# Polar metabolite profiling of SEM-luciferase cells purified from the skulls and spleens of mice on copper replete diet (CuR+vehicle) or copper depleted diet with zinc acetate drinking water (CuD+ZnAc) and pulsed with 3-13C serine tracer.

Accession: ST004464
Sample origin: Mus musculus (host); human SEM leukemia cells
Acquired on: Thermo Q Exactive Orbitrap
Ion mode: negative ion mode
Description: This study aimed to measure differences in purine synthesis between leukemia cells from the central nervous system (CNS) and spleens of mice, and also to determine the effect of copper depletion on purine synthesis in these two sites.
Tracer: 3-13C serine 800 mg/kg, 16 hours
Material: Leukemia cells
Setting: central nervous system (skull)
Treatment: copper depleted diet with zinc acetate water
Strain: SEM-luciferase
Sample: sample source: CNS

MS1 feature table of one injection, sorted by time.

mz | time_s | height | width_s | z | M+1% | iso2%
293.052 | 462 | 5.4e5 | 6 | - | - | -
253.057 | 462 | 5.4e5 | 15 | - | - | -
203.015 | 462 | 5.2e5 | 6 | - | - | -
132.031 | 462 | 4.6e5 | 7 | - | - | -
105.020 | 464 | 4.3e6 | 38 | - | - | -
124.988 | 464 | 2.0e6 | 15 | - | - | -
383.048 | 464 | 2.0e6 | 26 | - | - | -
275.042 | 464 | 1.9e6 | 16 | - | - | -
74.025 | 464 | 1.8e6 | 8 | - | - | -
201.022 | 464 | 1.8e6 | 15 | - | - | -
391.090 | 464 | 1.6e6 | 10 | - | - | -
212.999 | 464 | 1.5e6 | 21 | - | - | -
379.070 | 464 | 1.5e6 | 17 | - | - | -
133.015 | 464 | 1.3e6 | 21 | - | - | -
305.053 | 464 | 1.1e6 | 15 | - | - | -
245.008 | 464 | 1.1e6 | 10 | - | - | -
395.065 | 464 | 1.0e6 | 9 | - | - | -
72.009 | 464 | 9.3e5 | 18 | - | - | -
313.034 | 464 | 8.2e5 | 13 | - | - | -
86.001 | 464 | 8.1e5 | 26 | - | - | -
127.999 | 464 | 6.5e5 | 24 | - | - | -
228.065 | 464 | 6.4e5 | 9 | - | - | -
352.030 | 464 | 5.9e5 | 11 | - | - | -
305.066 | 464 | 5.6e5 | 22 | - | - | -
179.020 | 464 | 5.2e5 | 26 | - | - | -
374.043 | 464 | 4.4e5 | 17 | - | - | -
155.036 | 465 | 1.4e6 | 11 | - | - | -
233.067 | 465 | 1.3e6 | 16 | - | - | -
409.100 | 465 | 1.1e6 | 29 | - | - | -
217.036 | 465 | 1.1e6 | 11 | - | - | -
235.047 | 465 | 1.1e6 | 21 | - | - | -
206.031 | 465 | 9.8e5 | 35 | - | - | -
311.063 | 466 | 4.2e6 | 10 | 1 | 13 | -
183.007 | 466 | 3.3e6 | 38 | - | - | -
337.060 | 466 | 2.2e6 | 15 | 1 | 18 | -
364.058 | 466 | 1.6e6 | 13 | - | - | -
549.176 | 466 | 1.2e6 | 15 | - | - | -
399.097 | 466 | 8.0e5 | 10 | - | - | -
367.071 | 466 | 6.4e5 | 14 | - | - | -
118.999 | 466 | 6.4e5 | 22 | - | - | -
382.966 | 466 | 6.0e5 | 10 | - | - | -
181.030 | 466 | 5.4e5 | 18 | - | - | -
159.030 | 466 | 5.0e5 | 8 | - | - | -
321.002 | 466 | 4.4e5 | 8 | - | - | -
309.064 | 467 | 4.1e6 | 14 | - | - | -
357.069 | 467 | 3.1e6 | 10 | 1 | 17 | -
174.964 | 467 | 2.1e6 | 9 | - | - | -
215.057 | 467 | 1.6e6 | 13 | - | - | -
125.025 | 467 | 1.5e6 | 17 | - | - | -
215.068 | 467 | 1.3e6 | 17 | - | - | -
185.004 | 467 | 1.3e6 | 25 | - | - | -
308.068 | 467 | 9.3e5 | 14 | - | - | -
177.041 | 467 | 8.9e5 | 21 | - | - | -
396.972 | 467 | 8.7e5 | 23 | - | - | -
331.046 | 467 | 8.3e5 | 16 | - | - | -
578.950 | 467 | 8.2e5 | 14 | - | - | -
245.959 | 467 | 7.6e5 | 5 | - | - | -
211.987 | 467 | 7.0e5 | 18 | - | - | -
85.005 | 467 | 7.0e5 | 5 | - | - | -
383.065 | 467 | 6.4e5 | 21 | - | - | -
263.042 | 467 | 6.0e5 | 27 | - | - | -
350.032 | 467 | 5.5e5 | 11 | - | - | -
368.090 | 468 | 2.7e6 | 9 | - | - | -
141.981 | 468 | 1.3e6 | 19 | - | - | -
73.793 | 468 | 4.2e5 | 8 | - | - | -
588.178 | 469 | 3.0e6 | 14 | 1 | 23 | -
422.145 | 469 | 2.8e6 | 8 | 1 | 17 | -
228.010 | 469 | 1.9e6 | 27 | - | - | -
233.079 | 469 | 1.6e6 | 16 | - | - | -
397.089 | 469 | 1.4e6 | 7 | - | - | -
174.041 | 469 | 1.1e6 | 17 | - | - | -
294.992 | 469 | 9.0e5 | 10 | - | - | -
178.992 | 469 | 6.6e5 | 23 | - | - | -
73.794 | 469 | 4.0e5 | 8 | - | - | -
272.945 | 469 | 3.5e5 | 7 | - | - | -
432.129 | 470 | 3.6e6 | 13 | 1 | 14 | -
334.077 | 470 | 3.3e6 | 21 | 1 | 19 | -
286.001 | 470 | 3.0e6 | 13 | - | - | -
563.951 | 470 | 3.0e6 | 17 | 1 | 25 | 20
130.051 | 470 | 2.3e6 | 33 | - | - | -
288.999 | 470 | 1.3e6 | 15 | - | - | -
223.000 | 470 | 1.1e6 | 8 | - | - | -
468.106 | 470 | 9.5e5 | 9 | - | - | -
313.062 | 470 | 6.6e5 | 18 | - | - | -
290.994 | 470 | 6.2e5 | 9 | - | - | -
137.025 | 470 | 5.6e5 | 15 | - | - | -
402.119 | 470 | 5.5e5 | 7 | - | - | -
269.015 | 470 | 4.6e5 | 7 | - | - | -
285.026 | 470 | 3.0e5 | 8 | - | - | -
472.065 | 472 | 9.8e5 | 9 | - | - | -
448.124 | 472 | 9.2e5 | 8 | - | - | -
506.098 | 472 | 8.8e5 | 18 | - | - | -
764.212 | 472 | 6.0e5 | 9 | - | - | -
587.129 | 472 | 4.2e5 | 8 | - | - | -
265.038 | 472 | 4.0e5 | 8 | - | - | -
82.770 | 472 | 3.2e5 | 15 | - | - | -
339.059 | 473 | 4.1e6 | 24 | 1 | 16 | -
402.015 | 473 | 2.4e6 | 10 | - | - | -
256.096 | 473 | 1.7e6 | 15 | - | - | -
197.023 | 473 | 1.6e6 | 10 | - | - | -
285.991 | 473 | 1.3e6 | 17 | - | - | -
430.010 | 473 | 1.0e6 | 11 | - | - | -
439.092 | 473 | 8.8e5 | 8 | - | - | -
293.967 | 473 | 8.8e5 | 9 | - | - | -
257.046 | 473 | 8.8e5 | 11 | - | - | -
213.006 | 473 | 7.7e5 | 13 | - | - | -
135.033 | 473 | 5.7e5 | 5 | - | - | -
226.049 | 473 | 5.1e5 | 10 | - | - | -
418.113 | 473 | 3.5e5 | 10 | - | - | -
331.556 | 474 | 3.0e6 | 8 | - | - | -
291.970 | 474 | 2.3e6 | 10 | - | - | -
138.015 | 474 | 1.9e6 | 10 | - | - | -
181.992 | 474 | 5.6e5 | 13 | - | - | -
297.884 | 474 | 5.3e5 | 13 | - | - | -
320.966 | 474 | 5.2e5 | 15 | - | - | -
151.004 | 474 | 5.1e5 | 9 | - | - | -
193.036 | 474 | 5.1e5 | 13 | - | - | -
685.138 | 474 | 5.0e5 | 9 | - | - | -
331.100 | 474 | 4.8e5 | 9 | - | - | -
277.975 | 474 | 4.1e5 | 9 | - | - | -
189.041 | 474 | 4.0e5 | 7 | - | - | -
232.984 | 475 | 2.0e6 | 17 | - | - | -
663.155 | 475 | 1.9e6 | 13 | 1 | 31 | -
121.012 | 475 | 1.3e6 | 10 | - | - | -
137.007 | 475 | 1.3e6 | 10 | - | - | -
165.002 | 475 | 1.2e6 | 13 | - | - | -
331.094 | 475 | 1.1e6 | 15 | - | - | -
448.021 | 475 | 8.8e5 | 15 | - | - | -
100.004 | 475 | 8.8e5 | 16 | - | - | -
512.993 | 475 | 6.7e5 | 7 | - | - | -
92.048 | 475 | 5.9e5 | 13 | - | - | -
347.027 | 475 | 5.4e5 | 18 | - | - | -
139.023 | 475 | 5.0e5 | 11 | - | - | -
217.030 | 475 | 4.8e5 | 9 | - | - | -
363.056 | 475 | 4.7e5 | 13 | - | - | -
153.020 | 475 | 4.7e5 | 15 | - | - | -
275.093 | 475 | 4.7e5 | 11 | - | - | -
137.941 | 475 | 4.1e5 | 11 | - | - | -
152.036 | 475 | 3.9e5 | 10 | - | - | -
279.073 | 475 | 3.5e5 | 9 | - | - | -
175.056 | 475 | 3.2e5 | 5 | - | - | -
302.102 | 475 | 2.4e5 | 8 | - | - | -
432.026 | 476 | 3.6e6 | 13 | 1 | 24 | -
249.026 | 476 | 3.5e6 | 54 | - | - | -
331.052 | 476 | 1.6e6 | 24 | - | - | -
503.056 | 476 | 1.4e6 | 17 | - | - | -
350.976 | 476 | 1.0e6 | 17 | - | - | -
166.055 | 476 | 9.2e5 | 14 | - | - | -
167.005 | 476 | 6.0e5 | 11 | - | - | -
549.970 | 476 | 4.6e5 | 7 | - | - | -
122.025 | 476 | 4.1e5 | 14 | - | - | -
383.987 | 477 | 1.6e6 | 13 | - | - | -
603.161 | 477 | 1.1e6 | 9 | - | - | -
281.471 | 477 | 1.1e6 | 14 | - | - | -
116.036 | 477 | 8.5e5 | 14 | - | - | -
295.886 | 477 | 7.5e5 | 18 | - | - | -
512.105 | 477 | 7.2e5 | 8 | - | - | -
249.062 | 477 | 6.6e5 | 10 | - | - | -
529.087 | 477 | 6.0e5 | 10 | - | - | -
700.122 | 477 | 5.9e5 | 8 | - | - | -
229.036 | 477 | 4.8e5 | 8 | - | - | -
779.196 | 477 | 3.7e5 | 5 | - | - | -
435.080 | 478 | 3.1e6 | 16 | 1 | 20 | -
404.016 | 478 | 1.7e6 | 9 | - | - | -
335.063 | 478 | 1.4e6 | 14 | - | - | -
102.056 | 478 | 7.4e5 | 15 | - | - | -
721.182 | 478 | 6.5e5 | 7 | - | - | -
410.092 | 478 | 6.5e5 | 10 | - | - | -
229.959 | 478 | 6.0e5 | 17 | - | - | -
419.066 | 478 | 5.5e5 | 7 | - | - | -
100.986 | 478 | 3.2e5 | 11 | - | - | -
538.084 | 480 | 3.0e6 | 8 | 1 | 23 | 12
339.201 | 480 | 2.9e6 | 29 | - | - | -
134.047 | 480 | 1.9e6 | 7 | - | - | -
368.040 | 480 | 1.0e6 | 7 | - | - | -
449.076 | 480 | 7.3e5 | 9 | - | - | -
492.079 | 480 | 6.9e5 | 8 | - | - | -
461.076 | 480 | 6.9e5 | 14 | - | - | -
151.527 | 480 | 5.5e5 | 11 | - | - | -
287.042 | 480 | 5.5e5 | 14 | - | - | -
303.467 | 480 | 5.1e5 | 15 | - | - | -
183.013 | 480 | 4.5e5 | 11 | - | - | -
187.098 | 480 | 4.4e5 | 11 | - | - | -
241.013 | 480 | 4.3e5 | 7 | - | - | -
203.020 | 481 | 2.0e6 | 11 | - | - | -
135.946 | 481 | 9.6e5 | 19 | - | - | -
242.177 | 481 | 9.3e5 | 15 | - | - | -
122.991 | 481 | 7.3e5 | 17 | - | - | -
78.959 | 481 | 5.4e5 | 9 | - | - | -
110.025 | 481 | 5.4e5 | 14 | - | - | -
365.137 | 481 | 4.9e5 | 7 | - | - | -
221.083 | 481 | 4.7e5 | 14 | - | - | -
135.046 | 481 | 4.6e5 | 9 | - | - | -
556.096 | 481 | 4.3e5 | 7 | - | - | -
78.958 | 481 | 3.9e5 | 16 | - | - | -
330.053 | 481 | 3.7e5 | 6 | - | - | -
715.106 | 481 | 3.3e5 | 5 | - | - | -
114.056 | 482 | 2.4e6 | 19 | - | - | -
255.234 | 482 | 2.2e6 | 18 | 1 | 20 | -
138.986 | 482 | 1.8e6 | 21 | - | - | -
493.054 | 482 | 1.3e6 | 7 | - | - | -
165.020 | 482 | 1.2e6 | 16 | - | - | -
544.071 | 482 | 1.1e6 | 9 | 1 | 36 | -
576.033 | 482 | 1.0e6 | 9 | - | - | -
818.140 | 482 | 9.5e5 | 6 | - | - | -
121.030 | 482 | 9.5e5 | 16 | - | - | -
116.072 | 482 | 9.3e5 | 16 | - | - | -
168.044 | 482 | 8.3e5 | 9 | - | - | -
336.329 | 482 | 6.2e5 | 17 | - | - | -
205.036 | 482 | 6.1e5 | 6 | - | - | -
111.020 | 482 | 5.2e5 | 15 | - | - | -
295.068 | 482 | 4.1e5 | 9 | - | - | -
216.015 | 482 | 3.7e5 | 10 | - | - | -
698.084 | 483 | 2.4e6 | 8 | - | - | -
79.957 | 483 | 1.1e6 | 5 | - | - | -
421.064 | 483 | 1.0e6 | 13 | - | - | -
164.072 | 483 | 3.7e5 | 7 | - | - | -
163.062 | 484 | 2.6e6 | 8 | - | - | -
596.087 | 484 | 2.1e6 | 8 | - | - | -
80.965 | 484 | 2.1e6 | 17 | - | - | -
316.035 | 484 | 1.6e6 | 9 | - | - | -
365.038 | 484 | 1.6e6 | 17 | - | - | -
381.112 | 484 | 1.5e6 | 10 | - | - | -
478.070 | 484 | 1.2e6 | 6 | - | - | -
789.125 | 484 | 1.1e6 | 7 | - | - | -
700.081 | 484 | 1.0e6 | 7 | - | - | -
254.035 | 484 | 9.7e5 | 7 | - | - | -
803.155 | 484 | 8.9e5 | 8 | - | - | -
136.041 | 484 | 6.9e5 | 16 | - | - | -
157.124 | 484 | 5.8e5 | 16 | - | - | -
124.002 | 485 | 2.9e6 | 6 | - | - | -
127.052 | 485 | 2.1e6 | 13 | - | - | -
721.104 | 485 | 2.1e6 | 6 | - | - | -
175.050 | 485 | 1.4e6 | 5 | - | - | -
121.041 | 485 | 1.3e6 | 10 | - | - | -
233.031 | 485 | 7.1e5 | 8 | - | - | -
557.145 | 485 | 6.6e5 | 6 | - | - | -
499.130 | 486 | 2.4e6 | 9 | - | - | -
912.136 | 486 | 1.9e6 | 11 | - | - | -
86.001 | 486 | 1.5e6 | 3 | - | - | -
964.157 | 486 | 1.0e6 | 5 | - | - | -
119.035 | 488 | 3.8e6 | 14 | - | - | -
297.154 | 488 | 1.7e6 | 23 | - | - | -
368.057 | 489 | 4.2e6 | 15 | 1 | 28 | -
79.957 | 489 | 3.8e6 | 14 | - | - | -
500.055 | 489 | 3.5e6 | 11 | - | - | -
125.005 | 489 | 2.5e6 | 19 | - | - | -
874.101 | 489 | 2.3e6 | 9 | - | - | -
425.056 | 490 | 3.5e6 | 13 | - | - | -
963.155 | 490 | 3.0e6 | 10 | - | - | -
353.994 | 490 | 2.5e6 | 13 | - | - | -
91.717 | 491 | 2.4e6 | 32 | - | - | -
521.035 | 492 | 2.8e6 | 10 | - | - | -
117.008 | 492 | 2.4e6 | 27 | - | - | -
581.102 | 492 | 1.4e6 | 10 | - | - | -
124.046 | 492 | 1.2e6 | 9 | - | - | -
751.083 | 493 | 1.7e6 | 7 | - | - | -
218.068 | 494 | 3.9e6 | 9 | - | - | -
339.059 | 494 | 2.5e6 | 5 | - | - | -
349.043 | 496 | 1.7e6 | 11 | - | - | -
212.999 | 497 | 4.0e6 | 29 | - | - | -
91.717 | 498 | 2.1e6 | 23 | - | - | -
86.001 | 501 | 4.2e6 | 24 | - | - | -
88.012 | 501 | 1.5e6 | 33 | - | - | -
175.056 | 502 | 3.9e6 | 7 | - | - | -
73.030 | 502 | 2.6e6 | 23 | - | - | -
570.999 | 502 | 1.7e6 | 24 | - | - | -
175.080 | 504 | 3.1e6 | 16 | - | - | -
253.003 | 504 | 2.0e6 | 21 | - | - | -
351.080 | 505 | 2.2e6 | 10 | - | - | -
454.158 | 506 | 3.7e6 | 18 | - | - | -
354.066 | 506 | 2.1e6 | 18 | - | - | -
161.046 | 507 | 3.1e6 | 16 | - | - | -
501.217 | 507 | 2.7e6 | 23 | - | - | -
375.004 | 507 | 1.9e6 | 22 | - | - | -
333.078 | 508 | 1.8e6 | 22 | - | - | -
195.052 | 509 | 3.5e6 | 17 | - | - | -
324.095 | 511 | 4.2e6 | 9 | - | - | -
389.014 | 511 | 3.3e6 | 11 | - | - | -
334.077 | 511 | 1.9e6 | 39 | - | - | -
254.992 | 512 | 3.0e6 | 7 | - | - | -
344.007 | 513 | 2.5e6 | 19 | - | - | -
326.188 | 514 | 1.1e6 | 17 | - | - | -
323.063 | 515 | 3.3e6 | 21 | - | - | -
732.142 | 515 | 1.9e6 | 9 | - | - | -
175.042 | 516 | 4.1e6 | 7 | - | - | -
489.086 | 517 | 4.5e6 | 10 | - | - | -
305.052 | 517 | 3.1e6 | 19 | - | - | -
146.054 | 517 | 3.1e6 | 14 | - | - | -
710.160 | 517 | 2.4e6 | 7 | - | - | -
176.020 | 517 | 2.3e6 | 10 | - | - | -
681.099 | 517 | 2.3e6 | 8 | - | - | -
665.120 | 517 | 2.2e6 | 9 | - | - | -
247.047 | 517 | 1.7e6 | 16 | - | - | -
659.140 | 517 | 1.7e6 | 9 | - | - | -
139.004 | 517 | 1.6e6 | 17 | - | - | -
614.104 | 517 | 1.4e6 | 10 | - | - | -
322.079 | 519 | 4.6e6 | 11 | - | - | -
229.977 | 519 | 3.3e6 | 13 | - | - | -
197.983 | 519 | 2.3e6 | 23 | - | - | -
321.048 | 519 | 2.3e6 | 27 | - | - | -
645.135 | 519 | 1.1e6 | 9 | - | - | -
309.020 | 520 | 3.9e6 | 13 | - | - | -
848.191 | 520 | 3.0e6 | 9 | 1 | 64 | -
80.965 | 520 | 2.5e6 | 60 | - | - | -
573.033 | 520 | 2.4e6 | 11 | - | - | -
320.063 | 520 | 1.9e6 | 9 | - | - | -
718.197 | 520 | 1.6e6 | 15 | - | - | -
691.178 | 520 | 1.4e6 | 9 | - | - | -
353.010 | 520 | 1.2e6 | 10 | - | - | -
476.085 | 521 | 4.1e6 | 11 | - | - | -
460.108 | 521 | 3.6e6 | 11 | - | - | -
132.031 | 521 | 2.9e6 | 14 | - | - | -
152.060 | 521 | 2.9e6 | 11 | - | - | -
257.092 | 521 | 1.9e6 | 10 | - | - | -
258.986 | 521 | 1.3e6 | 38 | - | - | -
174.993 | 521 | 1.3e6 | 13 | - | - | -
528.110 | 521 | 1.2e6 | 14 | - | - | -
273.093 | 521 | 1.2e6 | 19 | - | - | -
86.001 | 521 | 8.0e5 | 13 | - | - | -
672.155 | 522 | 4.5e6 | 10 | 1 | 39 | -
397.000 | 522 | 3.2e6 | 14 | - | - | -
145.062 | 522 | 2.2e6 | 22 | - | - | -
476.167 | 522 | 1.5e6 | 8 | - | - | -
855.223 | 522 | 1.3e6 | 7 | - | - | -
643.175 | 522 | 1.3e6 | 8 | - | - | -
129.033 | 522 | 9.9e5 | 11 | - | - | -
496.121 | 523 | 3.7e6 | 9 | 1 | 27 | -
307.075 | 523 | 3.4e6 | 11 | - | - | -
690.175 | 523 | 3.3e6 | 18 | - | - | -
78.959 | 523 | 3.0e6 | 8 | - | - | -
119.035 | 523 | 1.8e6 | 23 | - | - | -
894.230 | 523 | 1.8e6 | 9 | - | - | -
550.119 | 523 | 1.6e6 | 14 | - | - | -
900.261 | 523 | 1.6e6 | 9 | - | - | -
514.139 | 523 | 1.3e6 | 16 | - | - | -
261.062 | 523 | 1.1e6 | 22 | - | - | -
574.153 | 523 | 1.0e6 | 10 | - | - | -
195.052 | 523 | 1.0e6 | 14 | - | - | -
95.962 | 523 | 9.0e5 | 14 | - | - | -
216.016 | 523 | 8.8e5 | 13 | - | - | -
535.028 | 524 | 2.3e6 | 23 | - | - | -
146.000 | 524 | 2.2e6 | 10 | - | - | -
409.100 | 524 | 2.1e6 | 9 | - | - | -
229.959 | 524 | 2.0e6 | 16 | - | - | -
659.235 | 524 | 1.9e6 | 7 | - | - | -
220.033 | 524 | 1.3e6 | 9 | - | - | -
217.036 | 524 | 1.2e6 | 7 | - | - | -
278.048 | 524 | 1.1e6 | 9 | - | - | -
146.058 | 524 | 8.6e5 | 9 | - | - | -
873.241 | 524 | 8.0e5 | 7 | - | - | -
168.028 | 525 | 2.9e6 | 18 | - | - | -
242.081 | 525 | 1.8e6 | 11 | - | - | -
932.250 | 525 | 1.6e6 | 10 | - | - | -
749.185 | 525 | 1.4e6 | 14 | - | - | -
130.040 | 525 | 1.3e6 | 11 | - | - | -
201.022 | 525 | 1.0e6 | 15 | - | - | -
522.131 | 525 | 8.7e5 | 7 | - | - | -
544.169 | 525 | 8.0e5 | 5 | - | - | -
397.116 | 527 | 3.9e6 | 11 | - | - | -
218.036 | 527 | 3.3e6 | 18 | - | - | -
152.012 | 527 | 2.4e6 | 17 | - | - | -
185.970 | 527 | 2.2e6 | 21 | - | - | -
163.025 | 527 | 2.0e6 | 27 | - | - | -
225.065 | 527 | 1.6e6 | 14 | - | - | -
280.037 | 527 | 1.5e6 | 10 | - | - | -
127.999 | 527 | 1.1e6 | 9 | - | - | -
98.025 | 527 | 6.0e5 | 9 | - | - | -
385.127 | 528 | 1.3e6 | 18 | - | - | -
177.041 | 528 | 1.1e6 | 18 | - | - | -
365.038 | 528 | 9.0e5 | 30 | - | - | -
112.052 | 528 | 8.1e5 | 17 | - | - | -
175.039 | 529 | 2.5e6 | 15 | - | - | -
159.030 | 529 | 2.4e6 | 33 | - | - | -
267.073 | 529 | 1.8e6 | 13 | - | - | -
228.065 | 529 | 1.5e6 | 10 | - | - | -
130.051 | 529 | 1.4e6 | 14 | - | - | -
213.018 | 529 | 1.2e6 | 10 | - | - | -
546.129 | 529 | 9.7e5 | 7 | - | - | -
189.005 | 529 | 9.4e5 | 5 | - | - | -
193.024 | 529 | 7.1e5 | 6 | - | - | -
401.017 | 530 | 4.0e6 | 13 | 1 | 13 | -
491.130 | 530 | 2.5e6 | 8 | - | - | -
114.020 | 530 | 1.7e6 | 13 | - | - | -
412.065 | 530 | 1.4e6 | 14 | - | - | -
533.188 | 530 | 9.9e5 | 11 | - | - | -
289.030 | 530 | 8.5e5 | 47 | - | - | -
351.095 | 530 | 7.5e5 | 17 | - | - | -
122.986 | 531 | 2.0e6 | 16 | - | - | -
315.098 | 531 | 1.9e6 | 11 | - | - | -
343.093 | 531 | 1.3e6 | 16 | - | - | -
116.072 | 531 | 1.2e6 | 17 | - | - | -
350.074 | 531 | 1.1e6 | 9 | - | - | -
869.193 | 531 | 9.2e5 | 7 | - | - | -
301.067 | 531 | 7.5e5 | 7 | - | - | -
253.003 | 531 | 7.4e5 | 11 | - | - | -
862.161 | 532 | 3.9e6 | 10 | 1 | 31 | 17
137.041 | 532 | 3.5e6 | 11 | - | - | -
131.035 | 532 | 2.9e6 | 26 | - | - | -
718.116 | 532 | 2.3e6 | 9 | 1 | 35 | -
